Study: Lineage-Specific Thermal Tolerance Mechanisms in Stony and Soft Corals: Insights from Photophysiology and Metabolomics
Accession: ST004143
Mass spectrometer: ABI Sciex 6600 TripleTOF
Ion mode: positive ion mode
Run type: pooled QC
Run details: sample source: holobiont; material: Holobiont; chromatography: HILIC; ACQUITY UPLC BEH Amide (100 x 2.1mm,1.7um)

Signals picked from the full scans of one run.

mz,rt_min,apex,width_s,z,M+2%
558.193,0.48,1.7e7,3,-,-
876.315,0.48,1.6e7,3,-,-
582.241,0.49,1.6e8,3,1,-
697.256,0.49,9.3e7,3,1,-
565.214,0.49,8.5e7,3,1,5
707.289,0.49,7.2e7,3,1,8
568.225,0.49,6.6e7,3,-,-
711.272,0.49,6.0e7,3,1,-
765.282,0.49,3.8e7,4,1,-
626.220,0.49,3.0e7,3,1,-
1047.404,0.50,7.1e7,3,1,-
440.166,0.50,3.2e7,3,-,-
412.135,0.50,2.7e7,2,-,-
679.282,0.51,8.5e8,3,1,-
665.267,0.51,8.0e8,2,1,8
936.371,0.51,3.5e8,3,1,15
922.356,0.51,2.2e8,3,1,-
790.314,0.51,1.9e8,3,1,-
804.329,0.51,1.6e8,2,1,-
950.387,0.51,1.3e8,3,-,-
649.271,0.51,4.3e7,2,-,-
635.256,0.51,4.2e7,2,-,-
73.919,0.51,4.1e7,2,-,-
647.256,0.51,4.0e7,2,1,-
908.339,0.51,2.2e7,3,-,-
717.237,0.51,2.2e7,3,-,-
703.222,0.51,2.0e7,3,-,-
702.270,0.51,1.8e7,3,-,-
793.316,0.51,1.8e7,2,-,-
688.256,0.51,1.8e7,4,-,-
811.324,0.52,9.8e8,3,1,12
797.308,0.52,6.1e8,3,1,12
554.234,0.52,5.1e8,3,1,6
825.340,0.52,3.4e8,3,-,-
781.313,0.52,6.1e7,3,1,-
654.251,0.52,5.9e7,7,1,-
640.235,0.52,5.4e7,9,1,-
90.148,0.52,4.1e7,2,-,-
767.297,0.52,3.8e7,2,1,-
779.298,0.52,3.3e7,3,-,-
633.241,0.52,3.1e7,3,1,-
550.223,0.52,2.3e7,3,-,-
671.354,0.52,2.1e7,2,-,-
806.307,0.52,1.9e7,3,1,-
685.369,0.52,1.6e7,2,-,-
686.277,0.53,1.3e9,3,1,9
672.261,0.53,1.0e9,3,1,9
540.219,0.53,7.9e8,4,1,6
700.292,0.53,3.4e8,3,-,-
681.261,0.53,8.9e7,2,1,-
76.253,0.53,5.5e7,2,-,-
695.277,0.53,5.3e7,3,1,-
656.266,0.53,5.3e7,3,1,-
74.696,0.53,4.5e7,3,-,-
519.307,0.53,3.3e7,3,1,-
702.300,0.53,3.1e7,2,-,-
510.209,0.53,2.9e7,5,1,-
524.225,0.53,2.7e7,4,1,-
560.322,0.53,1.9e7,2,-,-
76.365,0.53,1.7e7,2,-,-
676.332,0.53,1.7e7,2,1,-
576.216,0.53,1.6e7,3,-,-
429.187,0.55,1.4e9,3,1,4
556.214,0.55,1.3e8,4,1,4
570.230,0.55,6.0e7,4,1,-
399.178,0.55,4.5e7,3,-,-
546.306,0.55,4.5e7,3,1,-
642.251,0.55,4.1e7,5,1,-
662.317,0.55,3.6e7,4,1,-
384.178,0.55,2.4e7,4,-,-
451.169,0.55,2.3e7,2,-,-
384.165,0.55,2.2e7,3,-,-
604.312,0.55,2.1e7,4,1,-
572.209,0.55,1.9e7,5,-,-
415.171,0.56,1.8e9,4,1,3
561.229,0.56,1.1e9,3,1,6
304.139,0.56,3.2e8,5,1,-
575.245,0.56,1.8e8,3,1,-
385.161,0.56,5.8e7,5,1,-
370.149,0.56,4.2e7,4,1,-
759.370,0.56,1.7e7,3,1,-
547.214,0.57,1.1e9,3,1,6
634.322,0.57,9.5e7,3,1,-
529.204,0.57,8.4e7,3,1,-
614.256,0.57,7.8e7,3,1,-
542.198,0.57,5.1e7,4,1,-
745.354,0.57,3.3e7,3,1,-
424.171,0.57,3.1e7,5,1,-
456.198,0.57,3.1e7,3,-,-
574.302,0.57,2.3e7,3,-,-
576.317,0.57,2.0e7,3,-,-
531.219,0.57,2.0e7,3,1,-
483.197,0.57,1.7e7,3,-,-
533.198,0.58,3.6e8,5,1,9
620.307,0.58,2.9e8,3,1,9
501.208,0.58,1.5e8,3,1,-
515.187,0.58,9.8e7,3,-,-
600.240,0.58,9.7e7,3,1,-
297.185,0.58,8.6e7,3,1,-
533.254,0.58,7.9e7,2,1,-
